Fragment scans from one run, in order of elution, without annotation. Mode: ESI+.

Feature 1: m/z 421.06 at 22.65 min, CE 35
404.04, 32
403.03, 10
210.03, 100
178.01, 2

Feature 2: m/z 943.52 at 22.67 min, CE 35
926.68, 26
925.73, 37
925.08, 4
913.62, 4
908.66, 4
907.63, 14
899.58, 19
751.51, 4
733.46, 6
717.56, 100
699.53, 5
620.41, 4
468.34, 7
340.34, 4

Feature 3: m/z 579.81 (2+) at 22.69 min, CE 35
943.67, 64
717.51, 6
683.38, 3
604.46, 9
571.30, 6
562.23, 5
555.29, 3
538.22, 3
476.36, 6
472.98, 3
472.36, 100
463.48, 3
216.07, 8

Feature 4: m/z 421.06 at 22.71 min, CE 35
404.06, 30
403.22, 10
210.00, 100
178.08, 2

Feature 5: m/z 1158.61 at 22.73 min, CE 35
1141.80, 17
1140.69, 40
1128.71, 5
1114.75, 100
1097.70, 4
1096.75, 6
1070.72, 4
1057.76, 3
1040.71, 10
1019.36, 7
943.66, 13
926.74, 6
717.56, 40
468.44, 5

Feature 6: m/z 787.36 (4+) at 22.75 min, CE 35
1204.95, 9
1055.40, 22
1054.55, 15
975.09, 13
974.40, 18
950.76, 6
927.64, 10
926.93, 11
898.22, 15
879.27, 36
874.61, 100
873.32, 8
514.45, 8
513.45, 41

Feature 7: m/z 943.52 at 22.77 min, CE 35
926.61, 28
925.62, 41
908.68, 4
907.65, 14
899.63, 21
883.62, 3
751.47, 5
733.55, 6
717.53, 100
700.65, 4
699.52, 4
638.43, 4
620.32, 5
468.31, 7

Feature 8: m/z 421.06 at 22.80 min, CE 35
404.10, 33
403.30, 11
210.04, 100
178.14, 3

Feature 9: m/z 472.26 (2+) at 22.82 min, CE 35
846.59, 15
718.60, 19
717.59, 100
605.50, 9
604.50, 46
587.43, 4
463.61, 33
455.04, 7
454.33, 9
450.43, 4
389.42, 5
340.20, 12
227.05, 36
199.09, 15

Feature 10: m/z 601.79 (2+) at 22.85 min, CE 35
1000.57, 49
999.54, 100
870.53, 69
742.44, 87
673.42, 32
643.28, 79
592.85, 56
584.21, 37
583.20, 42
581.08, 60
560.49, 44
530.34, 39
444.28, 38
315.13, 52

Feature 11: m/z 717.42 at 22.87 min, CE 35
700.52, 60
699.60, 82
698.77, 23
683.44, 21
682.47, 30
681.45, 10
677.68, 22
673.46, 54
671.52, 12
669.61, 10
659.80, 100
655.44, 12
619.03, 9
459.31, 19

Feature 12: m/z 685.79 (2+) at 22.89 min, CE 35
1106.52, 25
1035.57, 21
875.56, 17
763.71, 10
762.46, 32
748.44, 12
676.97, 11
668.25, 13
667.24, 16
588.68, 11
553.91, 13
546.52, 100
537.24, 12
527.35, 10

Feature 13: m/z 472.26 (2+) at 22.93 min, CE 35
847.59, 6
846.64, 15
718.67, 24
717.55, 100
605.61, 10
604.47, 50
463.92, 12
463.32, 22
455.02, 9
454.26, 9
389.30, 6
340.18, 13
227.06, 35
199.20, 16

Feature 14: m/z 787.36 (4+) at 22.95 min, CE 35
1204.94, 7
1054.88, 32
974.59, 27
950.73, 8
927.36, 18
898.21, 20
879.17, 39
874.50, 100
873.22, 8
769.80, 7
737.16, 7
514.40, 8
513.37, 48
509.34, 6

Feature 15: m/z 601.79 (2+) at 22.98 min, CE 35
1000.62, 45
999.61, 99
870.49, 83
742.43, 96
673.43, 50
643.31, 67
593.21, 100
584.12, 57
583.11, 51
581.04, 75
560.46, 42
530.27, 46
444.31, 52
315.17, 56

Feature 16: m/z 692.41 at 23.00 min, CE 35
675.57, 100
674.74, 16
673.72, 5
670.00, 10
658.41, 8
647.46, 7
564.60, 10
547.44, 5
546.49, 29
529.36, 13
518.40, 17
501.58, 6
433.34, 4
416.43, 6

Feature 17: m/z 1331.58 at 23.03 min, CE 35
1314.50, 8
1313.62, 24
1232.61, 6
1217.48, 76
1200.56, 16
1199.51, 32
1181.67, 9
1103.57, 7
1053.78, 49
939.50, 7
805.52, 29
787.30, 9
598.42, 13
527.41, 100

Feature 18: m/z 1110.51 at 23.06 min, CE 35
1092.64, 2
513.40, 100
496.42, 2
495.46, 3

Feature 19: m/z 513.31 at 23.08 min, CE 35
504.03, 9
503.34, 9
496.37, 100
495.41, 60
494.58, 12
479.38, 21
453.36, 28
356.22, 13
339.37, 44
338.53, 9
311.17, 41
307.14, 23
268.10, 36
175.18, 34

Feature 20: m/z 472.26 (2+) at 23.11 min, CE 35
847.77, 6
846.60, 17
718.66, 24
717.57, 100
605.46, 8
604.42, 50
463.56, 32
455.07, 10
454.30, 10
450.26, 6
389.36, 6
340.13, 14
227.08, 38
199.12, 20

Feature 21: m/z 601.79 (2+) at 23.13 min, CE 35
1000.66, 47
999.54, 100
870.48, 72
742.45, 92
673.48, 39
643.39, 77
593.49, 44
592.81, 50
584.19, 70
583.22, 47
580.93, 93
530.28, 45
444.32, 48
315.32, 48

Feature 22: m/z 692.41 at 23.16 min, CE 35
675.59, 100
674.89, 37
673.63, 6
669.75, 16
658.54, 9
647.55, 8
564.50, 15
547.43, 5
546.42, 32
529.52, 11
518.49, 19
501.55, 7
433.46, 5
416.35, 6

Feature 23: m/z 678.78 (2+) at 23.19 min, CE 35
1092.60, 76
1021.54, 52
1004.52, 13
884.47, 14
861.52, 70
748.34, 100
669.95, 23
660.70, 15
609.31, 12
591.38, 13
588.32, 26
546.94, 37
473.28, 19
358.32, 12

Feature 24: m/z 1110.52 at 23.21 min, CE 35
1093.61, 3
1092.69, 3
1091.83, 2
513.39, 100
496.43, 3

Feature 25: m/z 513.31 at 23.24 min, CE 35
504.04, 15
503.32, 9
496.38, 100
495.34, 70
494.43, 20
479.29, 20
453.35, 27
356.20, 11
339.37, 32
338.72, 14
311.21, 38
307.12, 31
268.12, 27
175.08, 33

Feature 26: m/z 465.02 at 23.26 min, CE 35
456.37, 4
455.62, 5
448.10, 25
447.10, 91
446.26, 18
445.12, 100
436.42, 3
428.98, 3
421.12, 3
371.08, 3
356.06, 3
347.94, 3
337.20, 3
256.10, 4

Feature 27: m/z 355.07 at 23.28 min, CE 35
339.07, 4
338.14, 4
337.15, 12
336.39, 4
285.09, 14
284.42, 3
269.04, 2
267.00, 100

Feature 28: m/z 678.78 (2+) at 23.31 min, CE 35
1092.61, 80
1021.49, 66
1004.37, 16
861.46, 84
748.42, 100
669.97, 23
661.16, 32
609.28, 15
591.29, 16
588.37, 26
546.77, 35
511.31, 13
473.37, 19
358.29, 18

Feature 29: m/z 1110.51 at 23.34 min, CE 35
1092.73, 3
1091.61, 3
899.19, 2
513.36, 100
496.45, 3

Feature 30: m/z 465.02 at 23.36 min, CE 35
455.65, 11
448.10, 20
447.03, 100
445.08, 96
437.15, 2
429.17, 2
428.05, 3
420.50, 2
405.13, 2
388.73, 4
359.39, 3
348.24, 3
256.09, 3

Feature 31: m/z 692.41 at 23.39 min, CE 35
683.12, 4
675.45, 100
673.92, 7
669.98, 12
658.45, 6
647.44, 7
564.42, 10
547.47, 4
546.36, 22
529.33, 11
518.49, 14
501.46, 5
433.28, 4
416.27, 4

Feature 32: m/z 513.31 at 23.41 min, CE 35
503.73, 32
496.37, 100
495.34, 89
494.33, 14
493.05, 10
479.37, 21
478.38, 9
477.04, 9
453.38, 31
339.35, 39
311.21, 31
307.22, 33
268.09, 31
175.04, 32

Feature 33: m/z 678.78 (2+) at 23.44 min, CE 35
1113.51, 14
1092.56, 93
1021.49, 58
999.39, 16
884.47, 14
861.50, 83
748.36, 100
669.88, 24
661.20, 31
660.43, 17
591.35, 15
588.32, 25
546.80, 37
473.33, 21

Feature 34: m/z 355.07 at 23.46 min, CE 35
339.17, 5
338.12, 3
337.16, 10
336.43, 5
285.10, 14
284.39, 4
267.03, 100

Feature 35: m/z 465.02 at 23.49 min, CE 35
455.57, 8
448.09, 22
447.07, 84
446.28, 20
445.06, 100
443.18, 3
437.20, 3
435.76, 2
428.40, 4
421.01, 3
371.05, 4
367.06, 2
350.45, 3
256.13, 4

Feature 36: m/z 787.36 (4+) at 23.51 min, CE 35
1055.32, 20
1054.53, 24
975.11, 12
974.42, 26
950.82, 11
927.29, 18
898.08, 15
879.32, 38
874.70, 100
874.05, 39
770.22, 14
769.07, 15
514.37, 9
513.33, 56

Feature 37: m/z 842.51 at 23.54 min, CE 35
825.60, 13
824.60, 100
812.77, 12
798.60, 71
780.66, 8
571.56, 14
553.34, 24
535.28, 26
472.49, 10
454.27, 20
436.13, 44
353.11, 8
272.21, 15
255.15, 12

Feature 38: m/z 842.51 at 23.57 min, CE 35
825.58, 17
824.63, 100
812.67, 17
798.59, 70
780.67, 10
571.47, 14
553.32, 22
535.28, 27
472.32, 11
454.32, 19
436.17, 45
353.14, 9
272.19, 17
255.13, 15

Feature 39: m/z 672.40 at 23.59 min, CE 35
655.54, 15
654.53, 30
642.46, 6
637.49, 7
628.52, 100
610.50, 4
593.49, 6
472.37, 6
385.39, 5
368.26, 4
272.16, 12
270.08, 8
255.18, 35
212.10, 5

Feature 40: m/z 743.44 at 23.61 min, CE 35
726.51, 14
725.51, 100
713.59, 9
699.54, 50
681.51, 6
571.41, 6
472.41, 6
454.34, 13
436.16, 17
385.34, 6
337.13, 15
320.12, 19
272.28, 14
255.14, 22

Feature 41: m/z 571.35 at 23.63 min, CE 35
554.44, 27
553.42, 100
541.45, 20
535.37, 8
472.47, 6
454.37, 8
385.22, 8
368.28, 18
354.24, 12
272.27, 25
255.17, 76
254.49, 9
212.11, 14
175.10, 6

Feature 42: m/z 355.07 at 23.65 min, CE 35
339.11, 5
338.11, 5
337.12, 12
336.37, 4
326.16, 4
311.27, 9
309.19, 2
284.92, 18
269.08, 3
266.99, 100
255.14, 3

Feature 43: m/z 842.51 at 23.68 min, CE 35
825.65, 19
824.64, 100
812.71, 18
798.54, 73
780.57, 10
571.44, 13
553.28, 20
535.27, 25
472.29, 12
454.25, 18
436.15, 45
353.08, 9
272.13, 17
255.16, 13

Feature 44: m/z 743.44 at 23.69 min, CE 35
726.52, 12
725.48, 100
713.54, 10
707.52, 5
699.61, 54
681.52, 6
664.47, 6
472.28, 7
454.35, 11
436.21, 18
337.09, 14
320.24, 19
272.24, 14
255.16, 26

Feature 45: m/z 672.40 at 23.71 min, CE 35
655.54, 15
654.49, 32
642.50, 6
637.53, 6
628.50, 100
593.57, 5
472.49, 5
385.41, 5
383.20, 4
368.34, 4
272.22, 12
270.15, 7
255.15, 40
212.17, 5

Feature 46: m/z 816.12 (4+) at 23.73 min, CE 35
1055.31, 9
1054.54, 10
974.64, 10
950.83, 28
927.13, 35
917.57, 3
898.13, 18
874.47, 100
868.48, 4
642.34, 5
624.33, 9
514.42, 5
513.41, 16
484.21, 4

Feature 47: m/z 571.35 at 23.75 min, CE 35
554.45, 28
553.43, 100
541.45, 18
535.29, 8
472.32, 6
454.31, 8
385.35, 9
368.25, 18
354.27, 12
272.18, 26
255.23, 66
254.62, 18
212.07, 16
175.08, 6

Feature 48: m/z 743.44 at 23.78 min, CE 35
726.53, 14
725.57, 100
713.57, 9
699.53, 52
681.55, 6
664.54, 5
472.39, 8
454.35, 10
436.21, 18
385.29, 7
337.11, 14
320.31, 17
272.21, 17
255.20, 24

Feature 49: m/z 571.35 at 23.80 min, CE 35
554.46, 30
553.44, 100
552.83, 10
541.38, 21
535.39, 8
472.35, 8
454.36, 8
385.30, 9
368.30, 18
354.25, 12
272.18, 31
255.12, 84
254.39, 9
212.12, 16

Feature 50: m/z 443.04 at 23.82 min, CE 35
434.08, 10
433.19, 8
426.09, 50
425.18, 24
424.38, 13
412.73, 5
336.19, 11
322.99, 17
265.97, 100
264.99, 28
255.20, 5
232.08, 11
200.05, 37
156.06, 7

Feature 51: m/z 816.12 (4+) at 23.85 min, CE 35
1169.28, 3
1133.82, 5
1054.82, 16
974.71, 7
950.84, 26
927.14, 39
898.16, 20
874.45, 100
868.66, 4
642.49, 5
624.38, 9
514.49, 8
513.41, 18
484.42, 4

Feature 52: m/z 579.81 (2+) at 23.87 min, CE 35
944.74, 4
943.69, 64
717.49, 6
604.51, 9
571.55, 4
570.07, 4
562.16, 11
561.23, 11
551.34, 4
483.03, 4
476.42, 6
472.98, 4
472.31, 100
216.00, 8

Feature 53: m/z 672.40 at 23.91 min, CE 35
655.54, 14
654.48, 34
642.46, 7
637.51, 6
628.49, 100
610.46, 4
593.54, 6
472.37, 6
385.22, 5
368.34, 4
272.20, 11
270.14, 8
255.18, 36
212.11, 5

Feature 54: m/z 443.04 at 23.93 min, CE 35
434.16, 9
433.31, 7
426.07, 50
425.13, 25
424.08, 11
384.11, 4
336.04, 12
323.01, 14
266.00, 100
264.98, 24
255.24, 5
232.00, 9
200.10, 36
155.98, 6

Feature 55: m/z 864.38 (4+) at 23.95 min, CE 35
1019.50, 12
920.42, 12
896.76, 15
846.71, 100
843.96, 30
842.42, 20
834.47, 58
820.72, 24
804.64, 41
795.20, 38
772.92, 24
764.89, 69
708.49, 56
513.38, 15

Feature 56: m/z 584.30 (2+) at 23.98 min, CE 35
921.58, 37
803.51, 19
567.11, 24
566.26, 29
565.42, 17
520.32, 14
518.06, 100
509.07, 15
504.03, 88
471.38, 16
470.76, 58
468.55, 23
461.32, 21
410.97, 15

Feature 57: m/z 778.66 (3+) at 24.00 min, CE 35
1028.85, 13
915.68, 8
880.23, 12
844.71, 20
805.45, 3
801.22, 6
766.06, 12
765.42, 19
761.36, 5
760.32, 5
686.28, 100
685.47, 3
680.29, 4
647.38, 3

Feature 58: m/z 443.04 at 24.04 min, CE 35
434.15, 6
426.13, 52
425.22, 33
424.29, 21
412.53, 6
384.17, 5
336.01, 13
323.02, 17
266.07, 100
265.08, 36
255.20, 5
232.01, 9
199.99, 33
156.03, 6

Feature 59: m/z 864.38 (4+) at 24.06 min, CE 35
1019.58, 16
920.56, 16
907.50, 15
896.84, 23
846.93, 49
844.20, 40
842.52, 57
834.51, 74
805.53, 17
795.25, 84
773.03, 55
765.02, 100
708.49, 21
513.40, 27

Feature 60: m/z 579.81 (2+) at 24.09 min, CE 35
944.67, 6
943.67, 69
717.51, 5
604.51, 10
571.21, 9
570.27, 6
562.18, 16
561.20, 11
543.09, 4
476.37, 8
472.98, 7
472.31, 100
465.18, 4
216.02, 8

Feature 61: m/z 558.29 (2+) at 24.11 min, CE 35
853.51, 50
782.57, 100
685.50, 52
549.43, 62
541.09, 12
540.20, 26
539.20, 8
460.10, 9
427.23, 36
391.91, 78
385.10, 10
334.17, 24
263.07, 36
217.20, 10

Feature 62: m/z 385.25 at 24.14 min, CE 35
385.01, 5
368.29, 26
367.21, 73
365.15, 5
350.23, 12
349.31, 100
341.09, 7
332.22, 15
323.25, 14
298.17, 5
207.00, 6
175.12, 87
158.12, 6
157.10, 5

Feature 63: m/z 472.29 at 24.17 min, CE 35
463.57, 5
455.33, 9
454.40, 18
442.30, 19
436.33, 4
280.18, 7
272.22, 41
255.14, 100
254.30, 12
227.15, 5
212.14, 12
175.07, 19
158.10, 9
140.03, 8

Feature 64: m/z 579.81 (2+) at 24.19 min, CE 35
944.77, 5
943.64, 60
717.57, 5
604.36, 8
571.38, 5
570.66, 6
563.02, 4
562.17, 9
561.29, 10
483.11, 3
476.53, 5
472.39, 100
370.03, 4
216.07, 8

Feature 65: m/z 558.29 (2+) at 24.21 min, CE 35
853.52, 51
783.63, 9
782.52, 100
685.43, 42
549.42, 59
540.59, 22
539.96, 15
460.20, 8
427.26, 43
391.75, 68
385.13, 10
334.11, 21
263.07, 27
217.04, 11

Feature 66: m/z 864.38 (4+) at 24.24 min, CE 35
1019.67, 15
896.74, 21
847.80, 16
846.78, 100
844.20, 39
842.44, 33
834.54, 86
820.57, 29
804.76, 41
795.30, 62
773.17, 35
765.00, 87
708.59, 58
513.37, 18

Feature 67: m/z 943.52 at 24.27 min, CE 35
926.67, 24
925.85, 50
925.12, 15
907.68, 16
906.98, 6
899.76, 24
883.51, 6
828.54, 7
769.18, 5
751.51, 6
717.53, 100
699.57, 5
468.35, 6
340.22, 6

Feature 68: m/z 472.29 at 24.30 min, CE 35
463.55, 6
455.29, 12
454.37, 18
442.31, 20
280.18, 6
272.17, 42
255.20, 100
254.28, 13
244.17, 14
227.19, 6
212.10, 14
175.13, 21
158.08, 8
140.03, 8

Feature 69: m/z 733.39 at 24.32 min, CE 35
716.41, 63
715.62, 16
490.20, 29
472.30, 13
462.19, 16
377.20, 100
360.14, 8
359.18, 23
357.32, 18
342.15, 12
262.07, 53
245.05, 26
244.15, 50
226.12, 11

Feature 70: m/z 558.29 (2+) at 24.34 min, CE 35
853.59, 55
783.60, 9
782.58, 100
685.52, 46
549.42, 60
548.56, 12
541.11, 14
540.15, 43
459.83, 13
427.36, 44
391.90, 77
385.19, 10
334.18, 29
263.13, 31

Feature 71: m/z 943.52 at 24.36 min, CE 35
926.75, 33
925.71, 40
924.93, 8
913.67, 5
907.67, 16
899.63, 21
883.44, 6
882.59, 5
865.52, 5
828.51, 4
751.37, 4
733.54, 5
717.54, 100
468.32, 6

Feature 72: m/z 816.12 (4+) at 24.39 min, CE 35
1055.24, 8
1054.54, 8
974.82, 8
950.87, 27
927.36, 32
897.95, 12
874.45, 100
798.36, 16
797.49, 10
796.70, 8
795.45, 12
779.38, 8
514.44, 15
513.44, 24

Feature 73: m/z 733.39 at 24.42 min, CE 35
716.45, 66
715.42, 11
490.15, 28
472.32, 12
462.38, 13
377.17, 100
360.21, 8
359.15, 24
357.27, 16
342.18, 12
262.08, 52
245.16, 25
244.22, 50
226.11, 11

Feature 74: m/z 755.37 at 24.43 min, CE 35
738.47, 39
737.48, 13
720.35, 4
627.41, 100
610.36, 11
609.39, 5
530.32, 5
512.28, 11
494.33, 2
484.14, 3
399.18, 31
379.27, 6
327.27, 3

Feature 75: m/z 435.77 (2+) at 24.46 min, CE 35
744.59, 21
743.56, 100
725.55, 3
673.53, 3
672.55, 20
571.48, 3
472.36, 6
426.98, 17
426.15, 3
418.09, 2
417.04, 2

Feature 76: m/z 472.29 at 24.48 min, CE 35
455.30, 14
454.36, 19
442.33, 18
357.26, 14
280.22, 6
272.16, 38
255.09, 100
244.19, 53
227.09, 5
226.16, 12
212.07, 12
175.09, 17
158.11, 9
140.12, 6

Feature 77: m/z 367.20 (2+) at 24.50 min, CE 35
629.43, 45
619.46, 12
490.25, 7
473.26, 10
472.31, 100
358.60, 65
357.45, 10
350.32, 94
349.22, 32
337.57, 9
270.31, 7
262.07, 39
244.19, 27
234.10, 45

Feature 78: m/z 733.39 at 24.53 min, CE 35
716.61, 62
715.73, 18
490.23, 31
472.34, 13
462.17, 16
377.24, 100
360.12, 8
359.16, 24
357.27, 19
342.17, 11
262.12, 51
245.15, 25
244.21, 53
226.18, 11

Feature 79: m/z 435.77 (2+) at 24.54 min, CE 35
771.50, 2
744.56, 19
743.56, 100
725.54, 3
673.59, 3
672.57, 17
571.53, 2
472.34, 5
426.96, 20
417.08, 2

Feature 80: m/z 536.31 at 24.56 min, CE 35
519.29, 2
518.36, 6
501.46, 3
423.34, 5
390.10, 58
345.17, 10
277.05, 51
260.19, 100
249.12, 10
243.14, 8

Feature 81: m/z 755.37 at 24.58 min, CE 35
738.45, 42
737.51, 16
736.73, 4
720.50, 4
627.42, 100
610.39, 12
609.38, 6
530.32, 5
512.25, 12
494.35, 3
484.35, 2
399.18, 34
379.33, 6
327.27, 3

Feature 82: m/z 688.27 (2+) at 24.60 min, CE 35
1111.59, 100
1040.47, 59
880.44, 57
767.39, 90
748.50, 26
679.42, 16
678.59, 23
670.42, 30
669.52, 22
590.29, 86
589.41, 60
588.55, 38
556.33, 30
265.13, 17

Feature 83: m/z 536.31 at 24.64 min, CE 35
519.30, 2
518.24, 7
501.31, 4
433.23, 2
423.24, 5
390.09, 55
345.19, 11
277.05, 51
260.19, 100
249.12, 8
243.22, 6
242.31, 2

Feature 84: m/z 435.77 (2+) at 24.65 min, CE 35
744.59, 16
743.58, 100
725.52, 3
672.50, 18
571.47, 3
472.33, 5
426.94, 18
418.11, 2
417.13, 2

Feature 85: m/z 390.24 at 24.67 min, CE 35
372.16, 2
345.16, 17
277.03, 100
249.16, 5

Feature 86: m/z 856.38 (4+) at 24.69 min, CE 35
1054.46, 5
1049.46, 13
974.06, 9
950.37, 14
926.73, 19
898.00, 6
897.35, 5
878.86, 5
874.14, 17
805.43, 7
787.45, 100
782.91, 6
647.40, 3
513.39, 10

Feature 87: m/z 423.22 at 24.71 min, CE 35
414.04, 63
413.30, 71
406.16, 11
405.22, 21
404.60, 14
394.69, 5
392.86, 18
328.99, 5
277.13, 14
260.29, 6
249.19, 8
209.95, 4
147.04, 100
130.10, 35

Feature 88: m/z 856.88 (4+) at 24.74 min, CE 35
1054.80, 7
1049.88, 15
974.58, 9
971.77, 4
950.89, 14
927.17, 19
898.16, 11
878.99, 8
874.46, 19
805.40, 7
787.72, 100
783.23, 6
647.32, 3
513.45, 9

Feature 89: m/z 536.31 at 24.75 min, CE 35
519.32, 2
518.29, 7
501.45, 4
423.16, 5
390.14, 53
389.51, 7
345.12, 10
277.10, 55
260.15, 100
249.13, 9
243.16, 7
242.24, 2

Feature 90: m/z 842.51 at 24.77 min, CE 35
825.75, 22
824.80, 100
824.15, 58
820.26, 21
819.46, 16
812.65, 21
798.57, 80
571.47, 17
553.33, 25
535.32, 28
513.40, 49
454.23, 23
436.21, 55
272.19, 18

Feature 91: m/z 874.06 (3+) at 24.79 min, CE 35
1128.69, 4
1105.37, 5
1104.71, 5
1055.72, 9
1054.86, 100
1046.65, 6
1046.00, 15
999.69, 5
997.29, 5
814.52, 4
811.72, 5
802.75, 6
514.43, 10
513.46, 54

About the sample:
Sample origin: Homo sapiens
Instrument: Thermo LTQ XL
Preparation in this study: Sweat pooled, frozen, lyophilized; SDS-PAGE in 2 gels (175 ug peptides or 2 ug protein), slices excised, in-gel digested, reversed-phase nanoLC-MS/MS (Easy-Spray PepMap) on LTQ XL.
Study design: In-gel proteomic characterization of pooled exercise-induced sweat to deepen coverage of the sweat protein content. Pooled sweat was separated on two SDS-PAGE gels with different loading (peptide-based vs protein-based), and gel slices were analysed.
Material: sweat
Treatment: exercise on treadmill
Fraction: gel slice M
Method: gel loaded with 2ug_Protein
Dataset: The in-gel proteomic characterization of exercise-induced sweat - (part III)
